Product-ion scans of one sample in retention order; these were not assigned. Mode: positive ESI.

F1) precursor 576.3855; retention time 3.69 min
306.1951,7 348.2065,5 428.2727,33
429.2733,12 460.2987,20 461.3022,5
532.2579,5 544.3568,29 545.3630,12
576.3861,100

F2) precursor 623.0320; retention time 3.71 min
269.9233,4 287.9359,4 289.9316,6
290.9149,4 329.9492,4 331.9446,12
351.9510,6 353.9462,4 373.9567,4
393.9639,21 395.9598,5 413.9705,13
415.9665,13 455.9827,19 457.9774,6
475.9902,21 477.9856,32 478.9805,4
540.0042,86 541.0067,12 558.0157,29
623.0316,100

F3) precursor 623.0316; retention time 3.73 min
269.9239,4 289.9309,6 290.9159,4
331.9446,9 333.9401,4 351.9516,8
353.9476,4 393.9637,19 413.9706,11
415.9663,12 455.9832,17 457.9797,5
475.9903,18 477.9859,33 478.9860,4
540.0041,88 541.0073,10 558.0160,28
623.0319,100

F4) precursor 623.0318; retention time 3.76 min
125.9666,4 269.9243,5 287.9355,4
289.9322,7 290.9156,4 291.9284,4
331.9435,11 333.9392,4 351.9519,7
353.9479,4 373.9569,5 393.9641,21
395.9594,5 413.9711,11 415.9677,12
455.9834,18 457.9787,6 475.9903,22
477.9857,34 478.9828,4 540.0040,89
541.0074,10 558.0154,31 623.0321,100

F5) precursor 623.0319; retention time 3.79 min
269.9240,5 287.9353,4 289.9315,7
290.9166,4 329.9498,4 331.9444,12
333.9402,4 351.9519,9 353.9467,4
373.9568,4 393.9642,23 395.9599,4
413.9713,14 415.9668,13 455.9834,19
457.9797,7 475.9895,23 477.9858,37
478.9779,4 540.0040,95 541.0065,9
558.0157,32 623.0314,100

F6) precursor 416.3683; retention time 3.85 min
88.0445,3 114.0632,12 132.0766,80
133.0795,8 150.0888,8 311.2843,100
312.2888,19 313.2949,3 414.2592,6
416.3658,28

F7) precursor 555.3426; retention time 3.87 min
80.9170,2 116.0240,2 484.2595,2
516.2471,4 517.2486,2 553.3296,3
555.3425,100

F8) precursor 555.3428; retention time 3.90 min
116.0256,2 279.0775,1 343.2075,1
483.2399,1 484.2525,2 516.2529,2
517.2502,1 555.3420,100

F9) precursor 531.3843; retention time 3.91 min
102.0627,13 222.0232,4 243.1558,5
311.2852,100 312.2867,20 336.2263,4
408.3374,6 531.3837,63

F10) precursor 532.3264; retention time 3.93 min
102.0620,16 146.9483,4 243.1589,6
279.1468,4 311.2839,100 312.2886,20
336.2256,4 408.3391,4 409.3398,6
532.3233,24

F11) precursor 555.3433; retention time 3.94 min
483.2499,2 484.2544,2 516.2419,3
555.3408,100

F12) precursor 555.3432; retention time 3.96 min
516.2395,2 555.3422,100

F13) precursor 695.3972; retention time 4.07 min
265.1263,1 279.1450,6 280.1483,1
311.2809,2 439.2251,14 440.2284,3
521.2983,2 695.3992,100

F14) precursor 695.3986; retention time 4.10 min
265.1349,1 279.1422,3 311.2851,2
439.2261,15 440.2298,3 521.3050,2
522.3112,1 651.4046,1 693.4606,1
695.3987,100

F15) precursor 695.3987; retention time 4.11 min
265.1314,1 279.1449,6 280.1499,1
311.2876,1 395.2359,1 439.2270,15
440.2299,4 521.3116,1 522.3108,1
695.3989,100

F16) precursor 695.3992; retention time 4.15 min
237.0960,1 265.1220,1 279.1464,4
312.2806,2 439.2260,14 440.2330,5
521.3061,1 695.3990,100

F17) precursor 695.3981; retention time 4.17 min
279.1445,6 311.2848,2 439.2260,13
440.2290,4 441.2349,1 521.3040,1
651.4153,1 695.3988,100

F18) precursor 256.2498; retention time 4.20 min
74.0290,2 88.0444,5 95.0581,1
100.0455,2 102.0625,10 116.0779,1
130.0968,4 158.1325,3 172.1496,2
186.1675,2 200.1846,2 212.2198,2
256.2496,100

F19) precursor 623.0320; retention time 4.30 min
269.9251,4 289.9312,6 290.9153,4
291.9277,4 329.9492,4 331.9437,12
351.9506,8 353.9478,4 393.9637,21
395.9597,4 413.9713,12 415.9663,12
455.9829,18 457.9802,7 475.9897,19
477.9859,35 478.9838,4 540.0045,91
541.0064,11 558.0148,29 623.0317,100

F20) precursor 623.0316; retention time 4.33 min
269.9253,4 287.9350,4 289.9322,6
291.9269,4 329.9477,3 331.9444,10
351.9518,7 353.9460,4 393.9641,21
395.9600,4 413.9709,13 415.9670,13
455.9829,17 457.9803,5 475.9907,19
477.9857,32 478.9838,4 540.0038,87
541.0063,11 558.0147,27 623.0317,100

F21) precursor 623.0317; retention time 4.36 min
289.9313,5 331.9431,7 333.9415,4
351.9519,7 353.9473,4 393.9638,17
413.9712,11 415.9684,11 455.9831,15
457.9794,5 475.9901,18 477.9857,30
540.0041,78 541.0059,10 558.0150,25
623.0314,100

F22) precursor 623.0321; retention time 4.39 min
125.9660,4 289.9323,5 331.9443,10
351.9516,6 353.9471,5 373.9584,4
393.9642,20 413.9710,12 415.9667,11
455.9839,16 457.9789,5 475.9895,18
477.9854,35 478.9838,4 540.0038,89
541.0065,9 558.0156,26 623.0314,100

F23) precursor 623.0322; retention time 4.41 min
269.9235,4 289.9306,6 290.9153,4
291.9261,4 331.9448,12 333.9403,4
351.9517,7 353.9477,5 373.9574,4
393.9641,20 395.9614,4 413.9711,12
415.9666,12 455.9832,18 457.9795,5
475.9898,19 477.9856,31 478.9842,4
540.0039,92 541.0065,10 558.0150,29
623.0319,100

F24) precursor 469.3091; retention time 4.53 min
311.2851,5 368.3434,11 379.1979,4
380.1893,4 414.1708,6 432.1799,10
469.3105,100

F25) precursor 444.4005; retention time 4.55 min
107.0575,3 116.0245,3 311.2837,100
312.2864,15 325.3029,3 396.3150,8
444.4016,14

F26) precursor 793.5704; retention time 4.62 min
116.0246,4 219.1591,11 229.9572,4
430.1243,45 431.1301,5 793.5661,100

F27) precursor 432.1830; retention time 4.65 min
107.0566,2 111.9933,3 119.0578,2
126.0097,2 154.1000,20 169.0341,10
170.0422,3 171.1293,5 182.0442,10
183.0457,2 203.1252,2 236.0934,2
264.1297,2 311.2888,3 312.2878,2
360.2282,21 361.2303,7 396.2055,100
397.2089,23 398.2044,33 399.2059,9
432.1876,7

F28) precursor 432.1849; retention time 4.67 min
95.0546,1 109.0693,1 125.0057,1
126.0116,5 137.0712,1 154.1000,24
168.0253,3 169.0350,9 170.0400,3
171.1289,6 182.0437,6 183.0472,2
208.0659,1 210.0802,1 222.0807,1
238.1123,2 250.1125,2 264.1291,1
292.1578,2 311.2841,3 360.2263,20
361.2325,5 362.2267,1 396.2057,100
397.2096,29 398.2039,34 399.2101,5
432.1823,4

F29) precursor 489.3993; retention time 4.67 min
208.1139,3 457.3724,13 489.4006,100

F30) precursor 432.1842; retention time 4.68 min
95.0564,2 109.0728,1 113.0016,1
126.0120,4 154.0999,10 168.0265,3
169.0345,11 170.0408,3 171.1277,3
182.0431,10 183.0461,1 222.0764,2
238.1129,2 252.1261,2 264.1282,1
311.2848,2 338.1607,2 360.2283,18
361.2322,6 362.2263,1 396.2053,100
397.2093,27 398.2044,40 399.2046,4
432.1832,3

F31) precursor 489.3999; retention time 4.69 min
208.1172,5 398.2708,5 457.3719,15
458.3770,12 487.3192,5 489.4011,100

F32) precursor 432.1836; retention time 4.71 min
95.0559,2 126.0111,4 154.0986,10
168.0278,3 169.0347,8 170.0409,5
171.1284,4 182.0439,8 210.0757,1
222.0773,2 224.0943,1 238.1102,1
250.1141,1 264.1295,1 292.1613,1
302.1843,1 311.2778,1 340.1622,1
360.2288,18 361.2295,4 362.2420,1
396.2051,100 397.2100,23 398.2026,28
399.2040,3 400.2047,2 432.1894,3

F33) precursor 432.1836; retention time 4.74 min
109.0723,2 121.0760,1 123.9952,1
126.0111,3 154.1001,12 168.0255,4
169.0343,9 170.0420,2 171.0305,1
171.1270,4 182.0444,9 183.0499,2
196.0582,2 209.0689,1 224.0931,1
238.1146,1 250.1107,1 264.1283,2
278.1458,2 302.1795,1 311.2829,2
360.2274,18 361.2272,3 396.2054,100
397.2089,24 398.2042,30 399.2053,6
432.1845,4

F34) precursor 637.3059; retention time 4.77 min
83.0181,1 147.0935,6 189.1459,2
227.0318,1 239.0303,6 295.0968,2
337.0148,32 338.0158,3 393.0802,39
394.0836,6 395.0843,1 411.0960,1
449.1464,1 469.1113,8 470.1243,2
525.1782,42 526.1808,15 527.1806,2
581.2413,100 582.2458,36 583.2473,7
637.3067,28

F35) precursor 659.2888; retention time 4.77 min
391.1645,1 478.2959,1 526.1824,1
582.2645,1 583.2460,1 639.3139,2
657.4161,1 659.2874,100

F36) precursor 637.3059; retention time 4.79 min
83.0168,1 147.0933,7 161.1111,1
162.9941,1 189.1443,1 227.0312,1
239.0318,5 260.9786,1 295.0975,2
337.0145,33 338.0184,4 355.0255,1
393.0795,37 394.0832,6 395.0888,1
411.0924,1 449.1428,1 469.1135,9
470.1190,2 525.1774,41 526.1807,12
527.1827,2 581.2415,100 582.2451,33
583.2470,6 637.3055,28

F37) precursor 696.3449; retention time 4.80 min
147.0938,1 311.2872,2 337.0156,3
393.0800,7 394.0840,2 525.1783,14
526.1821,3 581.2415,48 582.2455,15
583.2498,3 637.3048,31 638.3091,11
639.3114,3 659.2875,100 660.2919,18
677.2986,3

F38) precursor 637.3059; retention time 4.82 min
83.0173,1 147.0934,8 148.0970,1
162.9936,1 189.1449,1 227.0305,1
239.0321,5 260.9795,1 295.0977,3
337.0144,35 338.0188,5 393.0795,38
394.0832,7 395.0832,1 413.0506,1
449.1430,1 469.1133,9 470.1169,2
525.1777,42 526.1815,12 527.1841,2
581.2417,100 582.2449,34 583.2479,6
637.3054,29

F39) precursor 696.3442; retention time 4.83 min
147.0938,1 337.0150,5 393.0793,9
394.0838,2 469.1151,2 525.1775,14
526.1827,3 581.2421,51 582.2452,18
583.2483,3 637.3059,34 638.3088,12
639.3120,3 659.2883,100 660.2907,21
677.3024,3

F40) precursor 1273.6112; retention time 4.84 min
525.1804,3 581.2424,38 582.2449,12
583.2490,2 637.3051,100 638.3096,37
639.3140,7 640.3182,1 659.2866,1

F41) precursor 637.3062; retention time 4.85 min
83.0176,1 147.0935,9 162.9936,1
189.1450,2 227.0315,1 239.0317,6
260.9783,1 283.0981,1 295.0981,3
337.0145,39 338.0183,5 355.0244,1
393.0799,41 394.0840,8 395.0851,1
413.0499,1 449.1437,1 469.1145,10
470.1183,2 525.1780,44 526.1821,12
527.1846,2 581.2419,100 582.2451,34
583.2483,6 637.3051,29

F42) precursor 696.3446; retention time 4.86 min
147.0946,2 337.0154,6 393.0796,8
394.0872,1 469.1134,1 525.1788,11
526.1818,3 581.2419,50 582.2441,16
583.2451,2 637.3046,34 638.3090,12
639.3120,2 659.2883,100 660.2923,18
677.2964,3

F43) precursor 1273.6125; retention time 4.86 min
393.0787,1 525.1770,3 581.2420,37
582.2443,11 583.2466,3 637.3059,100
638.3097,36 639.3115,8 659.2863,3

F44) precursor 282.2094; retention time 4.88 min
106.0373,1 134.0715,82 135.0747,7
170.0755,3 210.1095,10 211.1176,15
212.1225,2 224.1260,1 282.2090,100

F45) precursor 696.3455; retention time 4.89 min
239.0311,2 311.2825,4 337.0149,4
393.0805,8 394.0844,2 525.1784,13
526.1771,3 581.2413,49 582.2435,19
583.2533,3 637.3060,33 638.3084,13
639.3105,2 659.2887,100 660.2923,20
677.3031,3

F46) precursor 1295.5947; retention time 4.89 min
638.3144,5 659.2886,100 660.2926,32
661.2900,10 677.3098,4 1295.5919,4

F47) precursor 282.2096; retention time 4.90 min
106.0379,3 134.0717,100 135.0755,10
170.0739,2 201.0621,1 210.1108,10
211.1182,12 212.1217,1 224.1262,2
282.2098,92

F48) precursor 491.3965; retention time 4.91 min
189.0260,1 419.2999,2 420.3100,5
421.3127,2 452.3001,3 489.3891,1
491.3972,100

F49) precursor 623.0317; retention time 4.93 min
269.9232,4 289.9307,6 331.9442,8
351.9522,6 373.9570,4 393.9644,15
413.9707,10 415.9663,10 455.9831,13
457.9788,5 475.9901,15 477.9854,31
540.0034,81 541.0063,9 558.0155,25
623.0319,100

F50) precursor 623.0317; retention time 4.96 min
269.9245,4 287.9340,4 289.9304,6
331.9448,10 351.9512,8 393.9635,21
395.9578,4 413.9713,13 415.9672,12
455.9829,16 457.9797,6 475.9894,19
477.9851,33 478.9857,4 540.0040,89
541.0073,10 558.0155,28 623.0314,100

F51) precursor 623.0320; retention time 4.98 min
287.9349,4 289.9317,6 331.9445,9
351.9519,7 353.9458,4 373.9571,4
393.9651,17 413.9713,12 415.9670,11
455.9836,16 457.9800,5 475.9899,19
477.9861,31 540.0043,82 541.0071,9
558.0153,28 623.0320,100

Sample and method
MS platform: impact HD
Run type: pooled QC
Dataset: Moorena bouillonii extracts
Repository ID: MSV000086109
